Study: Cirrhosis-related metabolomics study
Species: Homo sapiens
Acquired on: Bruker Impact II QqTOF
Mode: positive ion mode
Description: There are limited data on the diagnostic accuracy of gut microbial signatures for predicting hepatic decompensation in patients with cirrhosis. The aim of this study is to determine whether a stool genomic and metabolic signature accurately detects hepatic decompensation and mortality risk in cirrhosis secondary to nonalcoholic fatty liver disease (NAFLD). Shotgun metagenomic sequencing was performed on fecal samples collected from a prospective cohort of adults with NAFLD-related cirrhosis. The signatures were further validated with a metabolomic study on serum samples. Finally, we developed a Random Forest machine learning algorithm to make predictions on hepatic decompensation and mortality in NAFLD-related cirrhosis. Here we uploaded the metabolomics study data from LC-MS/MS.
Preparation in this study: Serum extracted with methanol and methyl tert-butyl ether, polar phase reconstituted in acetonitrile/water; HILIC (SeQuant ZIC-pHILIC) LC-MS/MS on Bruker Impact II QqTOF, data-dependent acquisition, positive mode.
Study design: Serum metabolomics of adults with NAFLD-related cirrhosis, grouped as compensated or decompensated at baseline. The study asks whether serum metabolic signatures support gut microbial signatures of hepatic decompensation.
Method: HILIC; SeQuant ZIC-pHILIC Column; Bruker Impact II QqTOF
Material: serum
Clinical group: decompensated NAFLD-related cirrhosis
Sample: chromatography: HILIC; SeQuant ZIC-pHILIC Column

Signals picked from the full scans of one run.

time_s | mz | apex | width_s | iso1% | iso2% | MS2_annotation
119 | 603.922 | 4.9e3 | 15 | - | - |
119 | 982.676 | 4.3e3 | 21 | - | - |
119 | 464.333 | 3.8e3 | 18 | - | - |
119 | 814.069 | 3.7e3 | 24 | - | - |
119 | 568.400 | 3.5e3 | 21 | 88 | - |
119 | 583.410 | 3.5e3 | 15 | - | - |
119 | 338.342 | 3.3e3 | 18 | - | - |
119 | 539.430 | 3.2e3 | 36 | - | - |
119 | 521.418 | 3.1e3 | 36 | - | - |
119 | 617.099 | 3.1e3 | 18 | - | - |
119 | 587.747 | 3.0e3 | 12 | 91 | - |
119 | 602.757 | 2.9e3 | 12 | 95 | - |
119 | 886.614 | 2.7e3 | 33 | - | - |
121 | 821.567 | 1.2e4 | 21 | 74 | - |
121 | 880.607 | 8.2e3 | 15 | - | - |
121 | 865.596 | 8.0e3 | 18 | 66 | - |
121 | 843.580 | 7.7e3 | 18 | 92 | - |
121 | 808.055 | 6.8e3 | 15 | 114 | - |
121 | 779.036 | 6.5e3 | 15 | - | - |
121 | 835.582 | 5.0e3 | 39 | 75 | - |
121 | 887.608 | 5.0e3 | 24 | 97 | - |
121 | 830.068 | 4.7e3 | 18 | 95 | - |
121 | 567.395 | 4.6e3 | 15 | - | - |
121 | 857.594 | 4.6e3 | 24 | 92 | - |
121 | 647.949 | 4.6e3 | 15 | - | - |
121 | 909.627 | 4.5e3 | 21 | 77 | - |
121 | 923.638 | 4.5e3 | 21 | - | - |
121 | 501.352 | 4.3e3 | 24 | - | - |
121 | 902.617 | 4.3e3 | 15 | 64 | - |
121 | 852.082 | 4.3e3 | 21 | - | - |
121 | 641.780 | 4.1e3 | 21 | 67 | - |
121 | 631.776 | 4.1e3 | 21 | 78 | - |
121 | 916.628 | 4.0e3 | 12 | 83 | - |
121 | 597.752 | 3.9e3 | 12 | 74 | - |
121 | 691.979 | 3.8e3 | 12 | - | - |
121 | 881.102 | 3.6e3 | 15 | - | - |
121 | 901.621 | 3.6e3 | 24 | - | - |
121 | 479.337 | 3.5e3 | 27 | - | - |
121 | 968.669 | 3.5e3 | 21 | - | - |
121 | 552.887 | 3.4e3 | 12 | - | - |
121 | 661.129 | 3.4e3 | 12 | - | - |
121 | 607.757 | 3.1e3 | 21 | 84 | - |
121 | 636.444 | 3.1e3 | 27 | - | - |
121 | 618.928 | 3.0e3 | 15 | - | - |
121 | 685.144 | 2.9e3 | 12 | 127 | - |
121 | 457.324 | 2.9e3 | 21 | - | - |
121 | 530.874 | 2.8e3 | 12 | - | - |
121 | 967.665 | 2.8e3 | 30 | - | - |
121 | 954.656 | 2.8e3 | 18 | - | - |
121 | 563.729 | 2.7e3 | 21 | 84 | - |
121 | 573.736 | 2.6e3 | 12 | - | - |
124 | 604.422 | 9.5e3 | 21 | 34 | - |
124 | 560.395 | 9.5e3 | 27 | - | - |
124 | 648.450 | 9.1e3 | 21 | 36 | - |
124 | 516.371 | 8.7e3 | 18 | - | - |
124 | 692.477 | 7.4e3 | 24 | 45 | - |
124 | 736.506 | 7.3e3 | 21 | 42 | 43 |
124 | 472.343 | 6.5e3 | 18 | - | - |
124 | 794.545 | 5.8e3 | 21 | 57 | - |
124 | 428.318 | 4.6e3 | 18 | - | - |
124 | 656.454 | 4.6e3 | 24 | - | - |
124 | 581.237 | 4.5e3 | 18 | - | - |
124 | 838.571 | 3.9e3 | 24 | - | - |
124 | 384.295 | 3.6e3 | 15 | - | - |
124 | 627.103 | 3.5e3 | 21 | 91 | - |
124 | 695.149 | 3.5e3 | 21 | 96 | - |
124 | 646.784 | 3.5e3 | 15 | 73 | - |
124 | 699.487 | 3.3e3 | 30 | 85 | - |
124 | 707.494 | 3.3e3 | 39 | - | - |
124 | 578.405 | 3.3e3 | 24 | 87 | - |
124 | 622.433 | 3.3e3 | 30 | 84 | - |
124 | 494.344 | 3.2e3 | 21 | - | - |
124 | 896.612 | 3.2e3 | 21 | - | - |
124 | 931.634 | 3.2e3 | 18 | 67 | - |
124 | 582.400 | 3.1e3 | 18 | - | - |
124 | 593.081 | 3.0e3 | 21 | 92 | - |
124 | 665.794 | 3.0e3 | 24 | 102 | - |
124 | 729.171 | 3.0e3 | 18 | 151 | - |
124 | 719.828 | 3.0e3 | 24 | - | - |
124 | 705.152 | 2.9e3 | 18 | - | - |
124 | 675.803 | 2.9e3 | 21 | 110 | - |
124 | 637.109 | 2.9e3 | 21 | 112 | - |
124 | 612.761 | 2.8e3 | 21 | - | - |
124 | 617.763 | 2.8e3 | 12 | - | - |
124 | 651.120 | 2.7e3 | 15 | 115 | - |
124 | 882.604 | 2.7e3 | 36 | - | - |
127 | 546.383 | 1.1e4 | 21 | 28 | - |
127 | 502.357 | 1.0e4 | 21 | 28 | - | C23H52NO10+
127 | 458.330 | 1.0e4 | 21 | - | - |
127 | 590.409 | 9.7e3 | 21 | 36 | 27 | C27H60NO12+
127 | 634.435 | 8.1e3 | 21 | 38 | - |
127 | 585.269 | 7.9e3 | 24 | 35 | - |
127 | 414.305 | 7.6e3 | 15 | - | - |
127 | 678.466 | 6.2e3 | 24 | 40 | - |
127 | 780.537 | 5.5e3 | 29 | - | - |
127 | 370.280 | 4.8e3 | 12 | - | - |
127 | 700.484 | 4.3e3 | 27 | - | - |
127 | 724.502 | 4.1e3 | 32 | - | - |
127 | 751.522 | 3.5e3 | 44 | - | - |
127 | 758.524 | 3.5e3 | 29 | - | - |
127 | 809.560 | 3.1e3 | 47 | 79 | - |
127 | 763.192 | 3.1e3 | 27 | - | - |
127 | 680.807 | 2.9e3 | 15 | - | - |
127 | 690.808 | 2.8e3 | 12 | - | - |
127 | 816.561 | 2.8e3 | 39 | 64 | - |
127 | 326.254 | 2.8e3 | 12 | - | - |
127 | 797.552 | 2.6e3 | 44 | - | - |
130 | 462.306 | 1.6e4 | 21 | 27 | - | C23H44NO8+
130 | 488.341 | 1.3e4 | 18 | 26 | - |
130 | 445.278 | 9.8e3 | 21 | - | - |
130 | 309.227 | 9.1e3 | 18 | - | - |
130 | 722.493 | 5.3e3 | 27 | 52 | - |
130 | 219.121 | 4.4e3 | 12 | - | - |
130 | 664.449 | 4.1e3 | 21 | 56 | - |
130 | 768.531 | 3.8e3 | 47 | 63 | - |
130 | 671.130 | 3.8e3 | 21 | 96 | - |
130 | 824.567 | 3.6e3 | 38 | - | - |
130 | 448.289 | 3.4e3 | 18 | - | - |
130 | 831.573 | 3.0e3 | 33 | 72 | - |
130 | 743.846 | 3.0e3 | 21 | - | - |
130 | 782.540 | 2.9e3 | 32 | - | - |
130 | 826.568 | 2.8e3 | 24 | - | - |
130 | 696.483 | 2.7e3 | 24 | - | - |
133 | 251.184 | 1.7e4 | 15 | - | - |
133 | 444.315 | 1.5e4 | 18 | 22 | - |
133 | 400.289 | 1.3e4 | 18 | - | - |
133 | 434.274 | 1.1e4 | 18 | 28 | - |
133 | 532.367 | 9.6e3 | 18 | 26 | - | C24H54NO11+
133 | 228.194 | 9.1e3 | 21 | - | - |
133 | 356.264 | 8.5e3 | 15 | - | - |
133 | 295.211 | 7.2e3 | 12 | - | - |
133 | 576.394 | 6.5e3 | 18 | 36 | - |
133 | 620.421 | 5.0e3 | 21 | - | - | C28H62NO13+
133 | 339.237 | 4.2e3 | 15 | - | - |
133 | 562.379 | 4.0e3 | 15 | - | - |
133 | 284.056 | 3.7e3 | 15 | - | - |
133 | 753.520 | 3.3e3 | 35 | 78 | - |
133 | 694.479 | 3.2e3 | 35 | - | - |
133 | 255.158 | 3.2e3 | 15 | - | - |
133 | 708.483 | 3.1e3 | 33 | - | - |
136 | 386.275 | 1.6e4 | 15 | 19 | - | C17H40NO8+
136 | 430.300 | 1.3e4 | 18 | 23 | - |
136 | 474.326 | 8.9e3 | 15 | - | - |
136 | 325.221 | 8.8e3 | 12 | - | - |
136 | 417.248 | 5.5e3 | 15 | - | - | C21H37O8+
136 | 744.516 | 3.9e3 | 33 | 64 | - |
136 | 606.407 | 3.8e3 | 15 | - | - |
136 | 715.496 | 3.5e3 | 36 | - | - |
136 | 788.547 | 3.3e3 | 44 | - | - |
136 | 846.587 | 2.7e3 | 41 | - | - |
139 | 237.169 | 1.5e4 | 15 | - | - |
139 | 281.195 | 1.4e4 | 15 | - | - |
139 | 342.248 | 1.4e4 | 18 | - | - | C15H36NO7+
139 | 420.258 | 8.2e3 | 18 | - | - | C20H38NO8+
139 | 403.232 | 6.5e3 | 18 | - | - |
139 | 298.222 | 4.2e3 | 12 | - | - | C13H32NO6+
139 | 257.174 | 3.6e3 | 24 | - | - |
139 | 802.553 | 3.2e3 | 41 | - | - |
139 | 335.221 | 2.7e3 | 15 | - | - | C20H31O4+
139 | 701.486 | 2.7e3 | 44 | - | - |
142 | 416.284 | 7.9e3 | 15 | - | - |
142 | 406.243 | 7.5e3 | 18 | - | - |
142 | 389.216 | 7.2e3 | 18 | - | - |
142 | 574.380 | 5.5e3 | 12 | 41 | - |
142 | 486.329 | 5.5e3 | 18 | - | - |
142 | 530.354 | 5.2e3 | 15 | - | - |
142 | 460.311 | 5.0e3 | 15 | - | - |
142 | 442.301 | 3.9e3 | 12 | - | - |
142 | 504.337 | 3.6e3 | 15 | - | - |
142 | 730.508 | 3.4e3 | 65 | - | - |
142 | 547.219 | 3.1e3 | 27 | - | - |
142 | 750.490 | 2.9e3 | 15 | - | - |
145 | 247.153 | 1.7e4 | 15 | - | - | C12H23O5+
145 | 328.233 | 1.1e4 | 18 | - | - | C14H34NO7+
145 | 372.258 | 1.1e4 | 18 | - | - | C16H38NO8+
145 | 229.142 | 8.2e3 | 21 | - | - |
145 | 311.206 | 6.5e3 | 15 | - | - | C14H31O7+
145 | 618.410 | 5.2e3 | 18 | - | - |
145 | 284.206 | 4.6e3 | 15 | - | - | C12H30NO6+
145 | 759.527 | 3.5e3 | 47 | - | - |
145 | 227.127 | 3.4e3 | 18 | - | - |
148 | 267.179 | 1.9e4 | 15 | 15 | - |
148 | 223.153 | 1.6e4 | 18 | - | - | C10H23O5+
148 | 193.142 | 8.9e3 | 15 | - | - |
148 | 516.338 | 6.1e3 | 15 | - | - |
148 | 472.312 | 6.1e3 | 18 | - | - | C21H46NO10+
148 | 560.364 | 5.3e3 | 12 | - | - |
148 | 604.391 | 5.1e3 | 12 | - | - | C27H58NO13+
148 | 428.284 | 4.2e3 | 12 | - | - |
148 | 392.227 | 3.7e3 | 12 | - | - |
148 | 155.105 | 3.4e3 | 24 | - | - |
148 | 384.258 | 3.0e3 | 15 | - | - |
148 | 375.202 | 3.0e3 | 12 | - | - |
148 | 446.293 | 2.8e3 | 15 | - | - |
151 | 502.320 | 5.6e3 | 18 | - | - |
151 | 172.132 | 5.5e3 | 18 | - | - |
151 | 546.347 | 4.5e3 | 12 | - | - | C24H52NO12+
151 | 590.374 | 3.5e3 | 12 | - | - | C26H56NO13+
151 | 701.492 | 3.4e3 | 38 | - | - |
151 | 402.269 | 3.2e3 | 12 | - | - |
151 | 461.273 | 3.0e3 | 18 | - | - |
151 | 634.399 | 2.7e3 | 12 | - | - |
154 | 233.137 | 2.1e4 | 12 | 15 | - | C11H21O5+
154 | 215.127 | 9.2e3 | 18 | - | - |
154 | 458.295 | 6.0e3 | 12 | - | - | C20H44NO10+
154 | 414.269 | 5.5e3 | 12 | - | - | C18H40NO9+
154 | 314.217 | 5.0e3 | 15 | - | - | C13H32NO7+
154 | 358.243 | 4.1e3 | 15 | - | - |
154 | 297.190 | 3.9e3 | 12 | - | - |
154 | 370.244 | 3.3e3 | 12 | - | - |
157 | 253.164 | 1.4e4 | 18 | - | - |
157 | 400.253 | 5.0e3 | 12 | - | - |
157 | 204.122 | 4.7e3 | 12 | - | - | C9H18NO4+
157 | 432.279 | 4.2e3 | 15 | - | - |
157 | 444.279 | 3.7e3 | 15 | - | - |
157 | 270.191 | 3.6e3 | 12 | - | - | C11H28NO6+
157 | 488.306 | 3.4e3 | 15 | - | - | C21H46NO11+
157 | 356.227 | 3.2e3 | 12 | - | - | C15H34NO8+
157 | 520.330 | 3.2e3 | 18 | - | - |
157 | 476.306 | 3.0e3 | 18 | - | - |
160 | 195.086 | 1.8e4 | 18 | 12 | - |
160 | 209.137 | 1.6e4 | 15 | - | - |
160 | 179.127 | 6.9e3 | 15 | - | - |
160 | 216.158 | 5.8e3 | 15 | - | - | C11H22NO3+
160 | 388.253 | 5.0e3 | 15 | - | - |
160 | 665.244 | 3.7e3 | 27 | - | - |
160 | 442.161 | 3.2e3 | 18 | - | - |
160 | 157.084 | 3.2e3 | 15 | - | - |
163 | 114.091 | 3.6e4 | 15 | 8 | - |
163 | 300.201 | 1.9e4 | 15 | 16 | - | C12H26O7 [M+NH4]+
163 | 219.122 | 1.2e4 | 12 | - | - | C10H19O5+
163 | 344.227 | 1.1e4 | 18 | 22 | - | C14H30O8 [M+NH4]+
163 | 201.111 | 6.9e3 | 15 | - | - | C10H17O4+
163 | 105.091 | 3.6e3 | 12 | - | - |
163 | 386.238 | 3.2e3 | 12 | - | - |
166 | 283.175 | 1.4e4 | 15 | 13 | - |
166 | 223.096 | 7.7e3 | 12 | - | - | C12H15O4+
166 | 226.179 | 7.0e3 | 15 | - | - |
166 | 244.190 | 5.7e3 | 12 | - | - |
166 | 181.085 | 3.4e3 | 12 | - | - |
166 | 173.116 | 2.6e3 | 18 | - | - |
169 | 239.148 | 5.4e4 | 15 | 13 | - |
169 | 154.122 | 9.2e3 | 18 | - | - | C9H16NO+
169 | 173.080 | 4.6e3 | 15 | - | - |
169 | 190.106 | 4.6e3 | 12 | - | - | C8H16NO4+
169 | 105.037 | 2.7e3 | 15 | - | - |
172 | 517.330 | 3.4e4 | 71 | - | - |
172 | 999.598 | 1.3e4 | 62 | 67 | 30 |
172 | 187.095 | 1.1e4 | 30 | - | - | C9H15O4+
172 | 256.175 | 1.1e4 | 15 | 18 | - | C10H22O6 [M+NH4]+
172 | 169.085 | 3.4e3 | 18 | - | - | C9H13O3+
172 | 205.106 | 3.3e3 | 18 | - | - | C9H17O5+
175 | 273.170 | 3.0e3 | 12 | - | - |
178 | 195.122 | 1.1e5 | 15 | 9 | 2 |
178 | 165.111 | 7.1e3 | 15 | - | - |
178 | 133.085 | 6.2e3 | 15 | - | - |
178 | 212.148 | 4.7e3 | 15 | - | - |
178 | 501.307 | 4.1e3 | 74 | 37 | - |
178 | 519.331 | 4.0e3 | 71 | - | - |
181 | 301.118 | 6.0e3 | 24 | 19 | - |
181 | 184.132 | 5.5e3 | 15 | - | - |
181 | 202.143 | 4.3e3 | 15 | - | - |
183 | 351.216 | 3.6e3 | 18 | - | - |
186 | 500.303 | 1.2e4 | 71 | - | - |
186 | 518.333 | 1.1e4 | 62 | - | - |
186 | 144.101 | 4.1e3 | 15 | - | - |
192 | 482.293 | 4.1e3 | 68 | - | - |
192 | 171.100 | 2.9e3 | 24 | - | - |
204 | 185.127 | 8.7e4 | 15 | 10 | - |
204 | 151.095 | 3.4e4 | 12 | 7 | - |
204 | 126.090 | 7.4e3 | 18 | - | - |
204 | 168.122 | 4.6e3 | 12 | - | - |
204 | 89.059 | 3.8e3 | 15 | - | - |
204 | 125.107 | 3.3e3 | 15 | - | - |
204 | 143.117 | 2.9e3 | 15 | - | - |
207 | 333.144 | 5.6e4 | 30 | 20 | 4 | C17H21N2O5+
207 | 832.437 | 9.1e3 | 24 | 60 | 25 |
207 | 915.391 | 3.2e3 | 50 | 75 | - |
210 | 665.281 | 3.1e3 | 27 | - | - |
213 | 100.075 | 8.0e5 | 15 | 6 | - | C5H10NO+
213 | 199.143 | 8.4e4 | 15 | 13 | - |
213 | 581.239 | 2.2e4 | 56 | - | - |
213 | 582.245 | 1.6e4 | 65 | - | - |
213 | 238.089 | 5.6e3 | 39 | 18 | - |
213 | 599.373 | 3.1e3 | 15 | 45 | - |
219 | 583.254 | 5.1e4 | 50 | - | - |
219 | 585.262 | 5.5e3 | 48 | 23 | - |
228 | 232.154 | 5.5e3 | 45 | - | - |
231 | 173.127 | 5.4e3 | 15 | - | - |
231 | 583.757 | 2.6e3 | 53 | - | - |
234 | 584.258 | 1.9e4 | 56 | - | - |
234 | 533.325 | 1.8e4 | 47 | 38 | 13 |
237 | 203.127 | 4.5e3 | 15 | - | - |
237 | 220.153 | 4.0e3 | 12 | - | - | C10H22NO4+
237 | 754.127 | 2.6e3 | 24 | - | - |
240 | 181.071 | 7.2e4 | 18 | 8 | - | C7H9N4O2+
240 | 185.117 | 3.4e3 | 12 | - | - |
240 | 665.245 | 2.7e3 | 24 | - | - |
240 | 774.539 | 2.6e3 | 48 | - | - |
243 | 118.086 | 8.8e3 | 12 | - | - |
243 | 782.456 | 5.1e3 | 24 | 59 | - |
243 | 199.096 | 2.8e3 | 21 | - | - |
243 | 217.106 | 2.7e3 | 24 | - | - |
249 | 768.935 | 2.6e3 | 42 | - | - |
252 | 258.148 | 1.7e4 | 18 | 17 | - | C16H20NO2+
255 | 450.320 | 1.9e4 | 27 | 35 | - | C26H44NO5+
255 | 750.430 | 1.1e4 | 15 | 43 | - |
255 | 899.632 | 9.3e3 | 18 | 60 | 28 | C52H87N2O10+
255 | 467.347 | 6.9e3 | 27 | 35 | - |
255 | 965.611 | 6.5e3 | 27 | 62 | 26 |
255 | 432.310 | 5.6e3 | 24 | 41 | - |
255 | 134.059 | 5.1e3 | 24 | - | - | C8H8NO+
255 | 301.118 | 3.3e3 | 24 | - | - |
255 | 803.960 | 2.7e3 | 48 | - | - |
255 | 792.349 | 2.6e3 | 50 | - | - |
257 | 155.080 | 1.3e4 | 21 | - | - |
257 | 128.070 | 5.5e3 | 21 | - | - |
257 | 758.568 | 5.0e3 | 21 | 38 | - |
257 | 806.562 | 2.8e3 | 53 | 47 | - |
260 | 170.116 | 1.5e4 | 15 | - | - |
260 | 703.573 | 8.0e3 | 15 | 47 | - |
260 | 974.683 | 4.8e3 | 15 | 61 | - |
260 | 675.541 | 3.3e3 | 9 | - | - |
260 | 745.518 | 3.1e3 | 48 | - | - |
260 | 237.133 | 2.6e3 | 24 | - | - |
264 | 150.057 | 1.4e4 | 12 | - | - | C5H12NO2S+
264 | 86.060 | 1.2e4 | 12 | - | - |
264 | 568.338 | 5.8e3 | 12 | - | - |
264 | 160.096 | 5.3e3 | 18 | - | - |
264 | 550.386 | 4.7e3 | 12 | - | - |
264 | 548.369 | 3.9e3 | 12 | - | - |
267 | 524.370 | 3.4e5 | 18 | 28 | 5 | C26H55NO7P+
267 | 522.354 | 1.5e5 | 15 | 28 | - | C26H53NO7P+
267 | 520.339 | 4.1e4 | 20 | 31 | - | C26H50NO7P [M+H]+
267 | 480.344 | 1.3e4 | 18 | 30 | - | C24H51NO6P+
267 | 510.354 | 8.8e3 | 20 | 39 | - |
267 | 544.339 | 8.8e3 | 15 | - | - |
267 | 546.354 | 5.1e3 | 15 | - | - |
269 | 496.339 | 7.6e5 | 23 | 25 | 4 | C24H51NO7P+
269 | 991.670 | 6.1e4 | 15 | 56 | 20 |
269 | 153.065 | 1.2e4 | 55 | - | - |
269 | 508.376 | 1.0e4 | 26 | 31 | - |
269 | 494.324 | 7.0e3 | 32 | 32 | - |
275 | 482.360 | 1.3e4 | 35 | 28 | 7 |
278 | 123.055 | 7.5e3 | 23 | - | - |
278 | 468.308 | 3.6e3 | 47 | 34 | - | C22H47NO7P+
278 | 930.581 | 3.0e3 | 35 | 57 | - |
281 | 533.325 | 1.0e4 | 29 | - | - |
281 | 906.582 | 2.8e3 | 41 | 57 | - |
284 | 176.070 | 2.8e3 | 17 | - | - |
290 | 203.091 | 8.1e3 | 20 | 16 | - |
290 | 171.100 | 7.7e3 | 44 | 14 | - |
290 | 185.080 | 7.4e3 | 20 | - | - |
293 | 583.255 | 4.2e4 | 38 | 40 | 10 |
293 | 642.153 | 1.5e4 | 38 | 65 | 69 |
293 | 189.111 | 1.1e4 | 38 | 14 | - |
293 | 581.239 | 6.0e3 | 58 | - | - |
293 | 206.138 | 4.4e3 | 38 | - | - |
293 | 435.250 | 3.3e3 | 49 | 31 | - |
293 | 220.117 | 3.2e3 | 17 | - | - | C9H18NO5+
295 | 645.157 | 5.9e3 | 29 | 34 | - |
295 | 597.288 | 4.7e3 | 35 | 38 | - |
298 | 223.117 | 3.5e3 | 15 | - | - |
301 | 100.076 | 5.0e3 | 32 | - | - |
304 | 539.110 | 8.2e3 | 41 | 35 | 61 |
304 | 547.305 | 4.6e3 | 18 | 34 | - |
307 | 683.255 | 4.4e3 | 29 | 40 | - |
307 | 155.106 | 3.6e3 | 26 | - | - |
307 | 173.116 | 3.3e3 | 29 | - | - |
313 | 796.448 | 2.6e3 | 32 | - | - |
316 | 105.034 | 3.0e3 | 23 | - | - |
319 | 467.347 | 1.4e4 | 24 | 34 | - | C26H47N2O5+
319 | 180.064 | 4.7e3 | 15 | - | - |
319 | 414.300 | 3.4e3 | 26 | - | - |
319 | 971.664 | 2.6e3 | 29 | - | - |
319 | 302.103 | 2.6e3 | 24 | - | - |
322 | 450.321 | 3.9e4 | 24 | 29 | 7 | C26H44NO5+
322 | 945.651 | 1.2e4 | 29 | 76 | 30 |
322 | 432.310 | 9.2e3 | 27 | 32 | - |
322 | 239.090 | 4.3e3 | 18 | - | - |
322 | 916.657 | 3.3e3 | 18 | - | - |
325 | 899.631 | 2.3e4 | 18 | 56 | 22 |
325 | 750.430 | 2.1e4 | 18 | 49 | - |
325 | 301.118 | 8.9e3 | 24 | 20 | - |
325 | 768.441 | 3.7e3 | 15 | 44 | - |
325 | 619.240 | 2.7e3 | 15 | - | - |
328 | 243.133 | 6.9e3 | 15 | - | - |
328 | 319.128 | 5.2e3 | 24 | - | - |
328 | 190.049 | 3.3e3 | 15 | - | - |
328 | 833.577 | 2.6e3 | 26 | - | - |
331 | 209.101 | 5.6e3 | 12 | - | - |
331 | 782.547 | 2.7e3 | 18 | - | - |
331 | 760.584 | 2.7e3 | 32 | - | - |
334 | 146.080 | 1.4e4 | 18 | - | - |
334 | 703.574 | 1.1e4 | 154 | - | - |
334 | 973.680 | 6.4e3 | 29 | 52 | 67 |
334 | 675.543 | 4.1e3 | 95 | 49 | - |
337 | 265.118 | 1.8e4 | 9 | - | - | C13H16N2O4 [M+H]+
340 | 496.339 | 9.3e5 | 58 | 23 | 4 | C24H51NO7P+
340 | 524.371 | 1.9e5 | 87 | 27 | 6 | C26H55NO7P+
